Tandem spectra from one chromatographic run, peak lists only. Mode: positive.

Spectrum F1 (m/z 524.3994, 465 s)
s, > 50 %: [137.132 / 107.085 / 109.101 / 209.153 / 479.352 / 248.158 / 125.093 / 189.121 / 521.205 / 489.346]

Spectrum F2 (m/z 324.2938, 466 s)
s, > 50 %: [265.253]
m, 10–50 %: [247.241 / 125.095 / 149.134 / 209.190 / 266.253 / 181.158 / 283.264 / 107.086 / 135.117]

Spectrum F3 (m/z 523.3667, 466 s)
s, > 50 %: [523.362]
m, 10–50 %: [301.176 / 489.361 / 159.098 / 395.296 / 109.101 / 125.094 / 521.217 / 149.138 / 128.066]

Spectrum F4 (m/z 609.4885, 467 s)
s, > 50 %: [327.227]
m, 10–50 %: [328.228]
w, ≤ 10 %: [607.436 / 567.448 / 278.164 / 283.157 / 144.111 / 205.100 / 224.070 / 241.147]

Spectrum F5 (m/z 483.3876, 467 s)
s, > 50 %: [481.366]
m, 10–50 %: [339.216]
w, ≤ 10 %: [111.079 / 452.886 / 235.903 / 375.024 / 253.145 / 460.103 / 103.055 / 195.124]

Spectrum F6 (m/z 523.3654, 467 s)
s, > 50 %: [523.361]
m, 10–50 %: [521.346]
w, ≤ 10 %: [479.393 / 489.357 / 521.211 / 309.279 / 520.387 / 191.140 / 293.197 / 187.149]

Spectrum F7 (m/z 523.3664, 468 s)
s, > 50 %: [523.359]
m, 10–50 %: [521.350 / 479.395]
w, ≤ 10 %: [521.216 / 489.360 / 490.378 / 209.151 / 177.109 / 267.117 / 151.148]

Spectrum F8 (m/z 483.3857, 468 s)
s, > 50 %: [483.379]
m, 10–50 %: [481.363 / 195.120]
w, ≤ 10 %: [480.317 / 209.201 / 451.343 / 133.092 / 240.157 / 481.296 / 112.088]

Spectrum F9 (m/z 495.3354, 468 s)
s, > 50 %: [495.328]
m, 10–50 %: [381.278]
w, ≤ 10 %: [493.346 / 327.233 / 290.853 / 133.099 / 439.371 / 99.042 / 475.307 / 161.132]

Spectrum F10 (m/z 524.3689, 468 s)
s, > 50 %: [524.364 / 521.348]
m, 10–50 %: [107.084 / 522.350 / 480.386 / 221.134 / 283.176 / 507.387 / 209.152 / 274.269]

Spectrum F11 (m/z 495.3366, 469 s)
s, > 50 %: [495.330]
w, ≤ 10 %: [373.240 / 207.173 / 379.266 / 493.323 / 439.335 / 493.804 / 257.243 / 399.289 / 493.364]

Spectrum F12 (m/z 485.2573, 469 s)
s, > 50 %: [485.252]
m, 10–50 %: [483.378 / 482.367]
w, ≤ 10 %: [142.939 / 406.386 / 117.088 / 258.114 / 125.094 / 235.961 / 177.055]

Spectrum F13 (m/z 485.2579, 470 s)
s, > 50 %: [485.251]
m, 10–50 %: [483.377]
w, ≤ 10 %: [142.939 / 482.368 / 317.236 / 466.380 / 137.131 / 95.086 / 381.290 / 101.059]

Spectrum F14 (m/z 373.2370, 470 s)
s, > 50 %: [373.232]
m, 10–50 %: [301.210]
w, ≤ 10 %: [347.248 / 302.212 / 355.298 / 155.034 / 111.121 / 175.158 / 97.105 / 191.144]

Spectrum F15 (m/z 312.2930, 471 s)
s, > 50 %: [271.264]
m, 10–50 %: [272.266 / 289.271 / 109.101 / 235.241 / 123.118]
w, ≤ 10 %: [236.237 / 219.210 / 117.088 / 181.157]

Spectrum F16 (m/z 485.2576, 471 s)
s, > 50 %: [485.252]
w, ≤ 10 %: [483.377 / 142.939 / 482.366 / 161.088 / 241.154 / 216.136 / 314.279 / 109.101 / 137.133]

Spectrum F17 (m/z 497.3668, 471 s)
s, > 50 %: [497.362 / 381.275]
m, 10–50 %: [382.278 / 395.296 / 439.321 / 495.363 / 383.280 / 285.185 / 479.346 / 440.318]

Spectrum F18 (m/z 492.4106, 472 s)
s, > 50 %: [143.106 / 125.095]
m, 10–50 %: [107.085 / 189.161 / 119.085 / 136.123 / 379.256 / 163.148 / 144.109 / 281.224]

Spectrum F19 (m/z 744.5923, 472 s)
s, > 50 %: [727.559 / 173.158 / 205.112 / 357.333 / 742.802 / 175.136 / 313.319 / 272.034 / 299.027 / 174.147]

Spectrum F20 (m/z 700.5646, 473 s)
s, > 50 %: [700.555]
m, 10–50 %: [683.526 / 684.537 / 698.445]
w, ≤ 10 %: [255.091 / 225.256 / 313.320 / 397.246 / 143.113 / 357.334]

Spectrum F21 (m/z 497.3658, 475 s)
s, > 50 %: [497.361 / 381.274]
m, 10–50 %: [439.318 / 382.277 / 423.288 / 440.318 / 438.306]
w, ≤ 10 %: [355.262 / 495.358 / 413.307]

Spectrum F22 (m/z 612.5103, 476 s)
s, > 50 %: [612.505]
m, 10–50 %: [595.474 / 596.474]
w, ≤ 10 %: [281.707 / 597.488 / 139.148 / 133.088 / 265.161 / 563.830 / 175.144]

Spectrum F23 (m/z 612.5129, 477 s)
s, > 50 %: [595.477 / 596.478]
m, 10–50 %: [313.313 / 221.137 / 141.112 / 411.229 / 265.171 / 371.230 / 117.090 / 133.086]

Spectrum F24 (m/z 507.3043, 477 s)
s, > 50 %: [427.341]
m, 10–50 %: [428.341 / 257.230 / 159.104 / 95.084 / 459.195 / 188.102 / 431.193]
w, ≤ 10 %: [429.351 / 97.069]

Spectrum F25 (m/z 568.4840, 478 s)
s, > 50 %: [551.451 / 568.477]
m, 10–50 %: [552.449 / 133.085 / 265.165 / 309.192 / 327.203 / 313.308 / 177.112 / 357.333]

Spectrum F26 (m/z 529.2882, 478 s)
s, > 50 %: [450.424 / 142.941 / 157.118 / 171.121]
m, 10–50 %: [387.266 / 158.958 / 211.138 / 233.151 / 290.155 / 389.279]

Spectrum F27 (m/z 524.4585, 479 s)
s, > 50 %: [507.424]
m, 10–50 %: [177.112 / 283.177 / 508.425 / 133.086 / 522.221 / 443.316 / 509.430]
w, ≤ 10 %: [253.142 / 157.101]

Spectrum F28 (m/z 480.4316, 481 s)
s, > 50 %: [463.401]
m, 10–50 %: [239.148 / 464.399 / 141.160 / 133.086 / 465.404 / 305.147]
w, ≤ 10 %: [462.378 / 156.078 / 313.303]

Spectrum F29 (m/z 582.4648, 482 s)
s, > 50 %: [537.431 / 343.319 / 327.194 / 240.179 / 513.340 / 267.274 / 265.227 / 117.053 / 566.439]
m, 10–50 %: [119.084]

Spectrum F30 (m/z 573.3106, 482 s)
s, > 50 %: [571.386 / 425.334 / 537.450]
m, 10–50 %: [241.255 / 275.158 / 281.257 / 469.348 / 95.008 / 115.053 / 521.693]

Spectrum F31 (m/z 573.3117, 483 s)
s, > 50 %: [494.436 / 536.993 / 469.353 / 141.089 / 237.080 / 427.343]
m, 10–50 %: [239.084 / 299.259 / 486.177 / 141.110]

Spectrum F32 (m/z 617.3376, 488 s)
s, > 50 %: [617.329]
m, 10–50 %: [538.473 / 497.382]
w, ≤ 10 %: [513.375 / 239.082 / 615.510 / 325.005 / 273.154 / 162.101 / 171.136]

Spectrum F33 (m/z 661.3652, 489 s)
s, > 50 %: [661.356]
m, 10–50 %: [541.408]
w, ≤ 10 %: [142.938 / 277.197 / 583.481 / 107.086 / 542.412 / 155.091 / 196.063 / 221.074]

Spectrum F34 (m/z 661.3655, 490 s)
s, > 50 %: [661.356]
m, 10–50 %: [541.404 / 239.088]
w, ≤ 10 %: [142.937 / 581.390 / 231.197 / 133.096 / 141.115 / 255.234 / 412.876]

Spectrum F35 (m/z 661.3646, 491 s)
s, > 50 %: [661.356 / 541.409]
m, 10–50 %: [239.087 / 542.401 / 497.380 / 133.085 / 300.201]
w, ≤ 10 %: [155.138 / 388.252 / 474.851]

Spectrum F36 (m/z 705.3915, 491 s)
s, > 50 %: [705.384]
m, 10–50 %: [585.430 / 586.440 / 239.082]
w, ≤ 10 %: [265.102 / 151.030 / 309.137 / 587.433 / 371.111 / 127.016]

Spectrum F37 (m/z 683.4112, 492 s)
s, > 50 %: [603.443]
m, 10–50 %: [604.448 / 559.414 / 560.415]
w, ≤ 10 %: [599.487 / 600.490 / 605.449 / 337.182 / 126.102 / 264.273]

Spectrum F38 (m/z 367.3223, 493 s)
s, > 50 %: [365.136]
w, ≤ 10 %: [216.019 / 363.244 / 324.321 / 365.266 / 90.950 / 139.145 / 333.759 / 348.253 / 243.102]

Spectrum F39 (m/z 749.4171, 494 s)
s, > 50 %: [749.408]
m, 10–50 %: [629.458 / 630.463 / 648.463 / 239.083 / 747.506]
w, ≤ 10 %: [650.482 / 649.474 / 585.437 / 647.441]

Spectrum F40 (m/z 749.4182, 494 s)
s, > 50 %: [749.408]
m, 10–50 %: [629.458]
w, ≤ 10 %: [630.463 / 647.468 / 283.110 / 265.093 / 648.471 / 669.524 / 239.083 / 626.510]

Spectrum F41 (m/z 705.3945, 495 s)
s, > 50 %: [705.384]
m, 10–50 %: [585.437 / 625.478 / 365.136]
w, ≤ 10 %: [185.150 / 147.113 / 221.130 / 366.133 / 189.088 / 265.094]

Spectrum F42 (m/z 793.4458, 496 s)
s, > 50 %: [793.435]
m, 10–50 %: [692.502 / 674.499 / 337.124]
w, ≤ 10 %: [523.452 / 125.096 / 274.084 / 337.078 / 168.125 / 257.191]

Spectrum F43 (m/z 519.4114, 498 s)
s, > 50 %: [510.893 / 511.390]
m, 10–50 %: [173.154 / 511.896 / 513.872 / 513.369 / 233.179 / 115.112 / 328.263 / 272.189]

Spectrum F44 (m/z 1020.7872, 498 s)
s, > 50 %: [231.197 / 173.156 / 455.236 / 1004.754 / 456.251 / 115.112 / 233.154 / 289.237 / 365.141 / 175.136]

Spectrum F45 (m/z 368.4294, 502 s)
s, > 50 %: [368.425]
m, 10–50 %: [366.141]
w, ≤ 10 %: [324.323 / 93.072 / 225.226 / 133.087 / 189.994 / 344.221 / 239.936 / 125.989]

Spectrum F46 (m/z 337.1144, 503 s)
s, > 50 %: [335.184 / 214.860 / 134.099 / 276.876 / 335.134]
m, 10–50 %: [335.222]

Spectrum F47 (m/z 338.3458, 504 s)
s, > 50 %: [338.341]
m, 10–50 %: [303.303 / 321.318 / 142.123 / 319.300 / 101.078 / 221.224 / 135.118 / 151.145 / 188.031]

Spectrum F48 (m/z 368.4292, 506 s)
s, > 50 %: [368.425]
m, 10–50 %: [366.138]
w, ≤ 10 %: [244.098 / 115.051 / 91.059 / 155.180 / 333.744 / 327.185 / 146.994 / 255.209]

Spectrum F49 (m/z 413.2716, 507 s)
s, > 50 %: [413.267]
m, 10–50 %: [301.141]
w, ≤ 10 %: [302.138 / 291.892 / 269.235 / 376.296 / 395.357 / 411.302 / 131.085 / 173.886]

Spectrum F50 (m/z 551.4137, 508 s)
s, > 50 %: [548.927 / 540.416 / 548.427 / 539.914]
m, 10–50 %: [540.915 / 173.152 / 542.391 / 549.430 / 269.719 / 534.518]

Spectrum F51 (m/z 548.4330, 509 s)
s, > 50 %: [548.428 / 539.912]
m, 10–50 %: [540.411 / 115.113 / 542.392 / 173.154 / 231.195 / 233.171 / 298.738 / 117.091]

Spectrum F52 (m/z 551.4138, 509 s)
s, > 50 %: [548.929 / 542.393 / 540.414 / 173.154 / 539.913 / 548.426 / 185.131]
m, 10–50 %: [549.428 / 542.890 / 540.917]

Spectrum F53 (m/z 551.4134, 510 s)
s, > 50 %: [551.407 / 548.426]
m, 10–50 %: [540.417 / 542.397 / 539.911 / 548.930 / 540.916 / 549.426 / 173.156 / 231.195]

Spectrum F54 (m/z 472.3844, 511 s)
s, > 50 %: [375.348]
m, 10–50 %: [247.169 / 109.065 / 297.224 / 383.287 / 179.106 / 376.351 / 109.101 / 121.099 / 189.166]

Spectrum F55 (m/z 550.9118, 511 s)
s, > 50 %: [548.927 / 540.409]
m, 10–50 %: [548.426 / 539.912 / 231.196 / 115.113 / 540.916 / 542.392 / 173.152 / 347.277]

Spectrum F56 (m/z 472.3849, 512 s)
s, > 50 %: [375.346]
m, 10–50 %: [151.096 / 376.350 / 179.105 / 247.167 / 109.064 / 133.083 / 147.117 / 152.097 / 95.049]

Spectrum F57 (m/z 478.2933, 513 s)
s, > 50 %: [397.328]
m, 10–50 %: [398.333]
w, ≤ 10 %: [399.332 / 463.264 / 227.212 / 136.118 / 137.133 / 309.273 / 356.096 / 395.225]

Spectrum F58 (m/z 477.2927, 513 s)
s, > 50 %: [397.327]
m, 10–50 %: [398.335]
w, ≤ 10 %: [375.340 / 399.336 / 235.055 / 277.150 / 435.368 / 313.275 / 330.191 / 461.409]

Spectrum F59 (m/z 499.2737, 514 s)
s, > 50 %: [497.361 / 355.260]
m, 10–50 %: [399.292 / 158.963 / 195.100 / 283.189 / 375.282 / 233.120 / 370.372 / 454.347]

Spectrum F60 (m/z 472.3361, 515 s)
s, > 50 %: [375.346]
m, 10–50 %: [376.349 / 151.095]
w, ≤ 10 %: [277.144 / 313.311 / 392.371 / 453.361 / 179.002 / 299.943 / 472.339]

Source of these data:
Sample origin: Homo sapiens
Mass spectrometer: maXis
Material: skin swab
Title: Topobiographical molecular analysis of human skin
